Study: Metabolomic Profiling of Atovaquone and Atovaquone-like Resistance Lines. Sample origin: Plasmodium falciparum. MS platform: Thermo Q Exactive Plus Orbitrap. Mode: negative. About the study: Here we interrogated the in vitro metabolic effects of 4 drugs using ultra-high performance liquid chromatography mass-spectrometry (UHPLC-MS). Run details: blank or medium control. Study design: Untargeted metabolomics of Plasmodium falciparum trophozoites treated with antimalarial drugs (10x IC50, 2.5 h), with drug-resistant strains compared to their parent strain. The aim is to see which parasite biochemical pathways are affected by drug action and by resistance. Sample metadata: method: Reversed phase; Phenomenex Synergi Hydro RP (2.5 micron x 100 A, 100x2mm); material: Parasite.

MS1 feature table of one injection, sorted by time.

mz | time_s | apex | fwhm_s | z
332.244 | 1135 | 1.8e5 | 6 | -
402.342 | 1135 | 1.6e5 | 10 | -
346.260 | 1135 | 1.3e5 | 13 | -
497.396 | 1135 | 6.8e4 | 32 | -
444.973 | 1135 | 2.6e5 | 6 | -
373.263 | 1135 | 2.6e5 | 6 | 1
394.294 | 1135 | 2.4e5 | 6 | 1
285.218 | 1135 | 1.6e5 | 33 | -
264.137 | 1135 | 1.6e5 | 5 | -
373.312 | 1135 | 1.6e5 | 6 | -
417.319 | 1135 | 1.2e5 | 5 | -
295.155 | 1135 | 1.1e5 | 6 | -
467.109 | 1135 | 9.4e4 | 28 | -
526.459 | 1135 | 8.8e4 | 18 | -
408.279 | 1135 | 6.0e4 | 4 | -
636.532 | 1135 | 5.7e4 | 5 | -
395.328 | 1136 | 3.8e5 | 6 | 1
541.459 | 1136 | 2.7e5 | 4 | 1
267.160 | 1136 | 2.1e5 | 14 | -
388.271 | 1136 | 1.2e5 | 8 | -
330.184 | 1136 | 1.1e5 | 6 | -
564.439 | 1136 | 1.1e5 | 8 | 1
471.381 | 1136 | 8.2e4 | 8 | -
400.282 | 1136 | 7.8e4 | 8 | -
455.313 | 1137 | 3.9e5 | 8 | 1
275.187 | 1137 | 2.2e5 | 8 | -
521.360 | 1137 | 2.1e5 | 6 | 1
382.260 | 1137 | 1.5e5 | 7 | -
607.506 | 1137 | 1.2e5 | 4 | -
577.423 | 1137 | 1.2e5 | 8 | -
453.334 | 1137 | 1.1e5 | 6 | -
535.375 | 1137 | 8.7e4 | 8 | -
549.391 | 1137 | 7.1e4 | 11 | -
608.500 | 1137 | 7.1e4 | 5 | -
284.151 | 1137 | 6.8e4 | 5 | -
299.187 | 1137 | 6.1e4 | 12 | -
416.322 | 1137 | 5.9e4 | 20 | -
521.396 | 1137 | 2.4e5 | 5 | 1
408.312 | 1137 | 2.0e5 | 6 | -
550.386 | 1137 | 1.7e5 | 10 | 1
483.344 | 1137 | 1.3e5 | 16 | -
495.381 | 1137 | 1.0e5 | 7 | -
410.328 | 1137 | 8.9e4 | 4 | -
309.255 | 1137 | 8.1e4 | 6 | -
332.223 | 1137 | 6.8e4 | 18 | -
458.313 | 1137 | 6.2e4 | 10 | -
593.490 | 1137 | 6.2e4 | 7 | -
381.313 | 1137 | 6.2e4 | 31 | -
302.189 | 1138 | 4.0e5 | 6 | 1
384.312 | 1138 | 1.7e5 | 12 | -
399.194 | 1138 | 1.6e5 | 6 | 1
451.318 | 1138 | 1.2e5 | 8 | -
496.365 | 1138 | 1.1e5 | 5 | -
507.380 | 1138 | 8.7e4 | 6 | -
481.401 | 1138 | 8.3e4 | 6 | -
582.412 | 1138 | 8.2e4 | 12 | -
520.376 | 1138 | 7.8e4 | 6 | -
467.349 | 1138 | 7.7e4 | 10 | -
551.479 | 1138 | 7.6e4 | 5 | -
316.169 | 1138 | 6.8e4 | 19 | -
323.234 | 1138 | 2.5e5 | 13 | 1
399.250 | 1138 | 2.4e5 | 16 | 1
426.323 | 1138 | 1.8e5 | 8 | 1
620.465 | 1138 | 9.1e4 | 5 | -
539.407 | 1138 | 7.8e4 | 12 | -
360.201 | 1138 | 7.2e4 | 11 | -
533.432 | 1138 | 6.9e4 | 4 | -
336.180 | 1138 | 6.4e4 | 8 | -
440.302 | 1138 | 6.2e4 | 8 | -
385.235 | 1138 | 6.2e4 | 50 | -
564.401 | 1138 | 5.9e4 | 16 | -
335.169 | 1138 | 5.8e4 | 5 | -
525.391 | 1139 | 1.6e5 | 6 | -
537.391 | 1139 | 1.6e5 | 6 | -
538.386 | 1139 | 1.2e5 | 10 | 1
359.211 | 1139 | 7.9e4 | 11 | -
649.455 | 1139 | 7.4e4 | 12 | -
385.307 | 1140 | 4.0e5 | 8 | 1
323.271 | 1140 | 5.7e4 | 6 | -
320.200 | 1140 | 1.2e5 | 19 | -
424.307 | 1140 | 7.0e4 | 8 | -
565.423 | 1140 | 6.5e4 | 9 | -
357.240 | 1141 | 3.6e5 | 16 | 1
434.266 | 1141 | 3.6e5 | 6 | 1
253.145 | 1141 | 2.0e5 | 6 | -
374.245 | 1141 | 1.8e5 | 6 | 1
456.017 | 1141 | 1.3e5 | 5 | -
459.344 | 1141 | 8.0e4 | 12 | -
542.417 | 1141 | 7.2e4 | 6 | -
424.355 | 1141 | 6.1e4 | 10 | -
314.234 | 1141 | 4.0e5 | 9 | 1
308.235 | 1141 | 1.2e5 | 6 | -
355.224 | 1142 | 3.6e5 | 13 | 1
331.179 | 1142 | 2.6e5 | 10 | -
526.386 | 1142 | 2.4e5 | 12 | 1
407.255 | 1142 | 2.3e5 | 7 | 1
372.239 | 1142 | 2.0e5 | 28 | -
563.407 | 1142 | 1.6e5 | 6 | 1
594.412 | 1142 | 1.3e5 | 11 | -
343.224 | 1142 | 1.1e5 | 12 | -
380.292 | 1142 | 9.6e4 | 12 | -
523.412 | 1142 | 6.7e4 | 8 | -
333.177 | 1142 | 6.4e4 | 9 | -
522.355 | 1142 | 3.3e5 | 10 | 1
318.229 | 1142 | 2.8e5 | 9 | 1
352.249 | 1142 | 2.5e5 | 7 | -
552.402 | 1142 | 1.3e5 | 6 | -
595.397 | 1142 | 1.2e5 | 5 | -
341.209 | 1142 | 1.1e5 | 12 | -
581.418 | 1142 | 1.0e5 | 8 | -
380.207 | 1142 | 8.4e4 | 21 | -
567.402 | 1142 | 7.1e4 | 9 | -
577.386 | 1142 | 6.8e4 | 8 | -
334.179 | 1142 | 6.6e4 | 21 | -
597.413 | 1142 | 6.1e4 | 8 | -
402.212 | 1143 | 3.8e5 | 6 | 1
444.053 | 1143 | 2.7e5 | 6 | -
592.397 | 1143 | 2.2e5 | 5 | 1
596.428 | 1143 | 2.0e5 | 7 | 1
579.402 | 1143 | 1.9e5 | 13 | 1
378.190 | 1143 | 1.5e5 | 6 | -
460.029 | 1143 | 1.4e5 | 6 | -
593.381 | 1143 | 8.7e4 | 3 | -
583.153 | 1143 | 7.0e4 | 5 | -
620.428 | 1143 | 6.8e4 | 8 | -
399.991 | 1143 | 6.4e4 | 5 | -
591.402 | 1143 | 6.0e4 | 13 | -
401.215 | 1144 | 1.9e5 | 6 | -
391.978 | 1144 | 1.4e5 | 5 | -
362.217 | 1144 | 1.2e5 | 9 | -
590.370 | 1144 | 1.2e5 | 4 | -
606.412 | 1144 | 1.1e5 | 6 | -
251.177 | 1144 | 9.3e4 | 6 | -
375.179 | 1144 | 6.9e4 | 5 | -
609.413 | 1144 | 6.8e4 | 6 | -
555.402 | 1144 | 6.7e4 | 13 | -
556.433 | 1144 | 6.3e4 | 7 | -
415.231 | 1144 | 6.2e4 | 4 | -
335.211 | 1144 | 2.3e5 | 10 | -
392.206 | 1144 | 1.4e5 | 6 | -
381.240 | 1144 | 1.2e5 | 39 | -
416.227 | 1144 | 1.2e5 | 7 | -
610.444 | 1144 | 1.2e5 | 6 | 1
399.201 | 1144 | 1.0e5 | 5 | -
348.218 | 1144 | 9.9e4 | 16 | -
315.193 | 1144 | 8.3e4 | 8 | -
589.386 | 1144 | 8.2e4 | 5 | -
358.204 | 1144 | 7.5e4 | 6 | -
258.052 | 1144 | 7.5e4 | 5 | -
607.397 | 1144 | 6.9e4 | 4 | -
349.226 | 1145 | 1.7e5 | 6 | -
540.402 | 1145 | 1.3e5 | 7 | -
593.417 | 1145 | 1.1e5 | 12 | -
594.449 | 1145 | 9.2e4 | 6 | -
372.220 | 1145 | 9.1e4 | 6 | -
346.202 | 1145 | 8.0e4 | 6 | -
311.975 | 1145 | 2.4e5 | 5 | -
318.192 | 1145 | 1.9e5 | 7 | -
366.229 | 1145 | 1.7e5 | 36 | -
258.207 | 1145 | 1.5e5 | 6 | -
366.276 | 1145 | 7.7e4 | 6 | -
395.364 | 1145 | 6.0e4 | 8 | -
622.517 | 1145 | 5.8e4 | 5 | -
426.342 | 1145 | 5.8e4 | 9 | -
371.292 | 1146 | 4.2e5 | 6 | 1
423.323 | 1146 | 4.0e5 | 12 | 1
319.216 | 1146 | 3.9e5 | 6 | 1
396.323 | 1146 | 3.8e5 | 6 | 1
278.176 | 1146 | 3.4e5 | 10 | 1
645.460 | 1146 | 3.4e5 | 5 | 1
313.250 | 1146 | 3.0e5 | 6 | 1
394.294 | 1146 | 2.6e5 | 8 | -
309.171 | 1146 | 2.6e5 | 10 | -
368.244 | 1146 | 2.1e5 | 33 | -
596.538 | 1146 | 1.9e5 | 5 | 1
346.224 | 1146 | 1.8e5 | 8 | -
417.319 | 1146 | 1.7e5 | 6 | -
935.226 | 1146 | 1.4e5 | 37 | 1
510.391 | 1146 | 1.4e5 | 7 | 1
642.449 | 1146 | 1.4e5 | 4 | 1
659.476 | 1146 | 1.2e5 | 5 | -
412.290 | 1146 | 1.1e5 | 13 | -
279.160 | 1146 | 1.0e5 | 6 | -
308.223 | 1146 | 1.0e5 | 12 | -
374.255 | 1146 | 8.7e4 | 24 | -
612.532 | 1146 | 8.4e4 | 6 | -
458.273 | 1146 | 8.3e4 | 6 | -
337.208 | 1146 | 7.8e4 | 9 | -
653.486 | 1146 | 7.0e4 | 5 | -
278.213 | 1146 | 6.2e4 | 10 | -
408.279 | 1146 | 6.0e4 | 4 | -
667.502 | 1146 | 5.8e4 | 3 | -
624.460 | 1146 | 5.7e4 | 3 | -
313.214 | 1146 | 3.6e5 | 8 | 1
418.316 | 1146 | 3.2e5 | 8 | 1
384.243 | 1146 | 2.7e5 | 5 | 1
459.269 | 1146 | 1.6e5 | 6 | -
373.312 | 1146 | 1.5e5 | 8 | -
508.376 | 1146 | 1.4e5 | 10 | 1
647.476 | 1146 | 7.9e4 | 8 | -
